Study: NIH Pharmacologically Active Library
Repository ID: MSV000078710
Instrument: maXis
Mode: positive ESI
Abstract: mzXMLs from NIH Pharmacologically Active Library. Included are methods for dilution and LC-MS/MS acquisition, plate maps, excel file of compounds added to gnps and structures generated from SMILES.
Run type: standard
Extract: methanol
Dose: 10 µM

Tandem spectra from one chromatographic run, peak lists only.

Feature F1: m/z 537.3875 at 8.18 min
strong (>30%): 109.109 135.109 147.086 158.976 173.134 201.874 215.791 251.137 254.152 255.130 274.799 305.794 317.792 320.794 329.093 334.178 366.289 382.229 426.787 433.230 493.378 495.357 496.371 497.272 497.379 499.306 534.393 535.405

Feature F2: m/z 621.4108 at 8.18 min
strong (>30%): 619.373 619.410 621.418
medium (5-30%): 122.095 137.134 179.103 180.927 184.887 204.777 205.151 222.241 248.109 285.170 292.126 301.221 311.301 332.238 340.352 394.214 407.142 455.184 495.276 505.338 506.307 521.223 582.422 584.176 619.891

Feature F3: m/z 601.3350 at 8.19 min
strong (>30%): 601.343
medium (5-30%): 129.990 144.089 158.971 159.117 172.093 185.138 208.184 210.109 242.135 243.136 251.143 256.266 298.962 357.234 370.200 395.178 419.352 432.248 464.347 473.467 503.361 510.239 562.204 566.701 598.896 599.320
weak (<5%): 291.177

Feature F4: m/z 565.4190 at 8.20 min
strong (>30%): 533.840 563.374 565.427
medium (5-30%): 107.975 141.047 149.121 158.965 159.974 163.063 172.067 203.146 227.119 227.152 229.151 240.234 251.143 275.116 320.085 350.789 369.205 388.206 458.481 478.282 479.244 523.388 548.471 562.100 562.365

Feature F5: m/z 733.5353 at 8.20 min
strong (>30%): 144.972 167.974 209.092 226.961 276.177 293.198 300.168 415.278 415.935 423.266 436.288 437.778 440.205 451.298 500.004 501.372 510.284 524.313 552.300 591.351 604.399 608.432 677.951 701.177 726.494 730.491 730.792 731.142

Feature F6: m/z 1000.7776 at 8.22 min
strong (>30%): 495.265 496.265 551.329 607.389 663.452
medium (5-30%): 383.137 439.206 552.331 553.338 608.390 609.393 664.457 665.465
weak (<5%): 221.079 307.112 327.081 382.167 387.853 429.095 440.207 495.192 497.271 500.066 565.185 585.682 610.380 610.412 667.506

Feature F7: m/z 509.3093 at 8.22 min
strong (>30%): 509.315
medium (5-30%): 95.088 127.043 131.006 168.883 169.015 172.163 173.165 188.151 215.790 232.089 234.052 234.158 243.201 244.255 276.226 283.786 317.058 379.804 395.122 408.773 417.243 434.477 464.968 472.674 506.334 507.333 507.413

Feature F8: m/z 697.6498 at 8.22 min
strong (>30%): 360.323
medium (5-30%): 285.007 355.069 361.326
weak (<5%): 93.942 147.062 176.864 182.972 184.889 207.034 225.036 233.030 238.180 290.277 299.069 307.812 312.298 324.963 327.309 329.146 342.013 359.024 362.327 439.198 451.247 495.333 511.251 695.779

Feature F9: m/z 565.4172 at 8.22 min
strong (>30%): 563.376 565.423
medium (5-30%): 122.085 140.152 148.116 158.958 175.140 193.159 226.957 262.256 283.287 296.972 335.685 337.683 340.347 343.055 371.200 371.292 378.161 438.019 456.059 505.318 522.362 525.448 539.400 562.392 562.841 562.874

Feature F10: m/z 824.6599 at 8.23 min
strong (>30%): 319.142 375.209 376.212 431.273 487.334 488.334
medium (5-30%): 107.050 125.143 162.122 166.119 253.071 263.088 278.829 338.342 377.213 432.277 433.287 465.389 485.378 486.399 487.388 488.401 491.425 501.407 686.443 821.604 822.561 822.598

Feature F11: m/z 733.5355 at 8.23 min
strong (>30%): 129.983 173.115 181.042 212.148 236.047 312.189 312.330 321.325 393.315 395.304 398.210 405.171 484.338 498.292 512.732 538.841 570.288 583.386 607.398 662.359 665.431 675.408 676.583 730.514 730.738 730.860 730.985 731.152

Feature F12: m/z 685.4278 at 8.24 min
strong (>30%): 685.433
weak (<5%): 73.007 201.956 230.116 238.116 269.104 282.283 285.005 290.943 347.297 347.890 352.318 355.083 360.034 437.282 440.204 486.135 496.268 562.803 573.306 610.672 611.120 637.808 669.637 680.866 683.414 683.447 683.769

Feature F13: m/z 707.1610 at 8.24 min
strong (>30%): 56.981 68.088 97.062 149.048 178.118 225.049 243.978 281.070 287.019 300.057 301.071 323.086 338.349 341.008 355.069 356.078 357.071 383.011 439.200 449.414 495.271 497.257 508.159 514.261 551.327 607.402 663.425 705.467

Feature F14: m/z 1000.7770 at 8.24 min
strong (>30%): 495.267 551.327 607.388 663.450
medium (5-30%): 173.115 265.955 281.067 291.102 299.065 318.772 339.345 342.127 405.452 439.199 440.199 447.100 496.271 497.266 526.488 552.328 553.335 555.592 608.392 656.450 664.460 665.459 715.431 930.389

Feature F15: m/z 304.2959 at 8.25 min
strong (>30%): 71.060 91.054 123.119 136.110 147.110 160.117 161.819 184.078 201.119 204.174 212.235 213.239 223.132 246.778 271.706 302.281
medium (5-30%): 59.016 91.069 101.054 132.079 150.092 174.077 213.149 238.159 290.135 302.198

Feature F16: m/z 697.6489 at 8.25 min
strong (>30%): 147.062 177.964 261.074 299.055 355.063 360.324 361.328 399.140 413.270 507.289 621.472 631.420 694.411 694.503 696.121
medium (5-30%): 155.996 157.099 184.878 225.046 226.921 343.004 358.144 373.085 435.303 565.441 648.438 676.484 694.469

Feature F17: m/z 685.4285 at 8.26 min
strong (>30%): 685.433
medium (5-30%): 683.432
weak (<5%): 122.968 191.182 199.112 212.095 224.170 241.104 349.175 352.370 403.354 425.220 440.202 440.230 473.509 488.573 494.836 495.261 515.453 533.333 546.337 547.328 553.328 578.416 677.928 683.391 683.525 683.771

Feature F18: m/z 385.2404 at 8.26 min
strong (>30%): 102.012 160.994 273.119
medium (5-30%): 58.931 58.987 78.888 97.078 103.032 104.006 107.971 116.063 118.972 120.969 143.032 159.104 160.843 160.953 161.996 162.994 176.007 216.764 231.103 252.001 274.122 275.056 275.119 285.105 385.245

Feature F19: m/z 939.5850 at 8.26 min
strong (>30%): 939.593
medium (5-30%): 219.173 937.581
weak (<5%): 124.092 161.119 178.911 179.105 184.899 185.116 215.772 228.813 258.322 279.188 301.183 362.932 409.276 415.182 472.245 528.307 537.381 581.234 646.260 659.414 661.410 663.398 768.283 937.352 938.014

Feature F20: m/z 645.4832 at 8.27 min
strong (>30%): 645.487
medium (5-30%): 124.936 149.118 158.958 182.152 185.132 240.957 242.950 283.273 327.959 350.203 369.223 390.007 437.176 438.168 439.177 534.124 557.569 583.486 605.361 606.361 607.362 610.809 642.420 642.465 643.227 643.430 643.899

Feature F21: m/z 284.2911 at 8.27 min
strong (>30%): 131.070 157.090 166.114 171.100 184.111 185.122 186.084 187.131 198.133 202.864 212.072 212.143 220.872 226.082 228.142 238.106 239.073 253.115 253.165 266.280 282.211 284.289
medium (5-30%): 128.061 185.162 186.122 192.878 210.123 270.137

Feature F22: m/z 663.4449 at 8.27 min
strong (>30%): 327.078 383.138 495.262 551.332 661.467
medium (5-30%): 117.077 208.068 225.074 226.076 268.187 276.792 281.243 328.067 373.250 384.146 427.164 439.204 440.212 490.306 496.257 498.282 520.136 531.684 584.535 607.377 607.407 608.399 660.515

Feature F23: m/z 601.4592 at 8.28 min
strong (>30%): 328.165 601.464
medium (5-30%): 158.971 166.948 170.002 204.171 226.947 247.243 253.894 268.911 329.166 330.166 333.181 342.358 362.185 413.231 421.228 490.546 529.035 534.322 555.413 561.420 562.394 568.701 596.277 598.393 598.883 599.462

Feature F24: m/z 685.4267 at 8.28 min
strong (>30%): 685.430
medium (5-30%): 683.431
weak (<5%): 117.094 155.176 175.951 183.009 183.090 217.083 249.121 255.151 288.157 288.894 307.106 328.167 359.217 369.122 413.303 492.570 503.315 525.591 583.393 595.391 621.414 636.002 677.455 682.427 683.090 683.545

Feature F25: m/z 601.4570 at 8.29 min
strong (>30%): 328.164 601.459
medium (5-30%): 115.108 171.010 199.128 223.119 226.947 275.861 279.070 306.144 328.960 329.165 330.203 445.152 464.306 500.380 541.336 546.796 557.454 561.399 598.401 598.435 598.511 599.322 599.379 599.421 599.511 599.814

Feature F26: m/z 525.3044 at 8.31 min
strong (>30%): 184.921 190.126 230.191 301.154 328.030 482.385 485.294 523.324 523.393 525.307
medium (5-30%): 107.979 135.118 137.976 149.130 152.071 159.099 185.110 191.138 226.033 284.826 304.104 306.137 311.299 313.149 355.282 367.290 488.238 522.712

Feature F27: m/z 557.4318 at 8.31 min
strong (>30%): 557.437
medium (5-30%): 112.060 140.138 184.880 191.066 216.917 218.920 225.134 307.089 327.929 331.170 347.262 427.246 466.483 498.286 538.423 554.876 555.340 555.854
weak (<5%): 166.121 186.086 303.195 374.773 429.656 441.360 537.920 550.148 554.358

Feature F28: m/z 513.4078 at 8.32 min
strong (>30%): 513.409
medium (5-30%): 133.131 145.103 159.855 165.089 170.002 171.044 174.140 184.888 188.831 243.170 252.883 275.161 279.121 284.806 289.802 297.164 318.796 327.155 333.235 406.261 426.842 427.139 445.930 446.838 451.381 511.391 511.483

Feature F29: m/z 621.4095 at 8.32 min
strong (>30%): 619.422 621.413
medium (5-30%): 75.889 117.088 122.094 149.091 158.958 184.877 237.161 242.964 248.114 301.091 375.332 409.138 409.335 433.903 442.444 471.280 537.366 550.526 578.319 580.326 595.329 596.578 617.418 618.463 619.383 619.473

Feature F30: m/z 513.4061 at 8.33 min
strong (>30%): 513.412
medium (5-30%): 91.001 147.084 246.172 274.793 291.823 306.160 313.217 318.797 364.068 396.192 417.252 459.116 475.301 478.247 511.428 511.810
weak (<5%): 143.021 146.096 149.021 158.969 198.128 213.167 241.099 262.259 349.269 469.262 509.071

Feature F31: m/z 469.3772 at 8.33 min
strong (>30%): 108.974 129.983 130.995 145.092 162.096 171.115 183.005 186.085 200.863 234.177 237.150 238.119 246.047 272.038 275.278 288.176 309.211 368.361 386.240 390.775 392.287 410.310 428.334 429.307 440.343 442.471 467.380 467.810

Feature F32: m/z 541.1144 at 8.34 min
strong (>30%): 300.056 541.118
medium (5-30%): 123.090 124.086 125.097 147.073 168.795 174.028 180.044 184.899 185.117 193.061 194.239 219.145 258.140 282.287 283.043 284.109 284.297 309.190 327.981 343.996 344.990 361.437 418.041 538.408 539.364 539.567

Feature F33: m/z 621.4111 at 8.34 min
strong (>30%): 621.419
medium (5-30%): 129.995 153.047 175.140 176.994 184.175 216.926 221.230 226.949 242.960 253.201 255.165 273.169 274.733 281.882 284.844 325.161 340.366 374.186 384.006 399.750 430.417 446.289 579.340 580.348 618.433 618.447 619.394

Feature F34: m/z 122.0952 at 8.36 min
strong (>30%): 106.066 106.085 107.072 122.093
medium (5-30%): 108.068 117.060

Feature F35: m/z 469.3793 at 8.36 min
strong (>30%): 123.079 148.110 175.151 181.101 184.903 191.089 196.101 205.216 206.127 212.142 218.112 252.160 261.193 274.117 274.812 281.227 300.006 311.305 322.225 336.802 337.168 350.397 410.058 466.365 466.429 466.524 467.307 467.793

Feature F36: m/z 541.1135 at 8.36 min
strong (>30%): 541.120
medium (5-30%): 109.099 149.128 150.038 190.874 203.140 225.039 226.034 249.987 267.025 268.010 281.056 282.277 283.285 285.021 286.011 300.312 301.078 304.126 311.877 326.969 328.172 361.042 374.313 410.361 539.257 539.426 539.456

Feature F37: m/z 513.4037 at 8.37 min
strong (>30%): 97.011 158.964 172.103 173.146 189.165 200.860 216.923 221.221 243.143 243.935 280.880 301.165 309.169 334.804 339.148 355.182 361.808 381.822 382.369 383.273 403.315 407.141 409.333 457.314 475.329 511.265 511.393 511.454

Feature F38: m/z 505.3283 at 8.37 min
strong (>30%): 332.136 505.331
medium (5-30%): 105.066 135.132 137.129 165.061 166.127 171.068 201.168 207.099 219.207 243.124 246.931 264.171 284.800 301.283 358.367 371.166 385.176 400.259 425.710 459.278 460.311 463.313 503.322 503.405 503.522 503.826

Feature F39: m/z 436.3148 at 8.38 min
strong (>30%): 436.319
medium (5-30%): 380.254 420.295 421.299
weak (<5%): 49.068 60.073 69.898 109.104 137.129 272.221 277.703 301.234 319.244 324.194 336.210 337.716 338.177 351.215 364.224 365.234 378.245 381.260 382.268 404.146 404.244 406.271 407.268 422.292

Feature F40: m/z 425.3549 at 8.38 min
strong (>30%): 423.325
medium (5-30%): 107.971 112.941 128.869 142.048 142.939 145.101 170.108 174.088 184.894 269.882 291.183 293.955 343.221 344.742 365.251 376.253 377.249 389.661 391.258 391.287 392.314 393.270 394.280 407.290 408.293 422.254 425.355

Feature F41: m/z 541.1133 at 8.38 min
strong (>30%): 116.099 122.106 123.081 149.047 187.066 192.975 207.036 221.129 225.035 233.172 261.927 265.012 267.014 282.176 288.226 302.069 328.951 329.251 347.975 385.301 420.285 421.281 497.386 503.316 538.317 539.187 539.310 539.398

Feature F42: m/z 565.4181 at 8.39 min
strong (>30%): 563.375 565.423
medium (5-30%): 132.986 136.112 155.899 158.966 171.044 173.125 181.090 229.081 234.140 243.937 281.304 299.275 300.305 310.305 324.848 369.231 377.101 393.198 422.365 510.346 517.498 521.372 525.397 536.339 541.384 562.408

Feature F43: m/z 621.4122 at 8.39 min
strong (>30%): 129.988 156.014 283.270 304.993 311.282 321.078 350.274 385.258 439.196 481.267 511.246 519.206 538.263 539.566 552.332 564.404 570.359 577.330 581.359 596.900 604.941 618.323 618.385 618.454 618.661 619.387 619.423 619.725

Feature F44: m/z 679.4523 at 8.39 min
strong (>30%): 122.094 439.199 552.320 677.469 679.457
medium (5-30%): 123.092 129.989 170.059 184.884 251.048 268.272 278.168 307.124 328.074 347.181 357.308 377.198 391.743 433.220 433.722 545.351 551.331 577.344 608.395 609.428 664.460 665.302 677.432

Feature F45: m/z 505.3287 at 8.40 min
strong (>30%): 505.328
medium (5-30%): 55.897 95.086 107.085 151.137 155.045 168.072 171.055 178.033 184.896 219.213 228.209 241.141 250.150 278.105 281.037 281.100 324.787 379.222 423.183 425.241 434.352 438.314 466.314 467.332 467.396 503.324 503.354

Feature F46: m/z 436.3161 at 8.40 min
strong (>30%): 436.320
medium (5-30%): 380.258 381.261 406.273 420.285 421.293
weak (<5%): 208.199 324.197 325.192 337.197 350.209 351.218 352.222 362.222 362.259 364.226 365.228 366.237 378.241 382.266 383.201 384.211 404.256 404.297 405.259 407.278 411.237 422.296

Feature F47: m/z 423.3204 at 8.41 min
strong (>30%): 423.323
medium (5-30%): 352.232 377.245 393.280 407.289 408.294
weak (<5%): 134.083 184.077 192.806 199.027 221.165 236.194 287.010 303.167 328.294 336.144 357.135 371.230 375.232 390.982 391.268 392.262 394.280 396.710 409.686 409.900 420.327 421.330

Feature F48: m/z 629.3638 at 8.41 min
strong (>30%): 629.370
medium (5-30%): 120.983 214.115 226.953 257.181 271.863 282.055 300.060 312.308 335.193 347.199 357.154 396.480 399.915 408.491 409.258 415.942 499.402 539.302 549.225 551.424 557.178 586.432 591.452 619.606 626.627 627.484 627.547

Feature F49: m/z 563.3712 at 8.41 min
strong (>30%): 561.394 563.367
medium (5-30%): 148.904 158.966 182.964 197.164 226.949 238.002 240.971 255.171 272.152 277.103 299.143 390.239 397.241 399.219 460.297 523.344 523.401 524.334 543.423 556.610 558.043 560.370 560.519 560.537 561.385 561.519

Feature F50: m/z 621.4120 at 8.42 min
strong (>30%): 621.413
medium (5-30%): 82.876 191.146 195.171 196.112 205.193 220.171 242.954 286.232 291.112 300.012 310.278 340.350 344.073 347.144 378.203 381.135 383.135 451.208 455.111 495.266 511.256 541.347 551.352 581.364 586.509 618.448 619.399

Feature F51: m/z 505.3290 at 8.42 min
strong (>30%): 503.318 505.330
medium (5-30%): 109.099 129.994 139.110 143.087 159.111 202.131 225.014 233.099 264.112 271.056 277.091 301.838 321.178 334.173 338.118 342.156 368.661 390.231 393.323 430.796 463.286 465.363 502.400 503.186 503.366 503.403
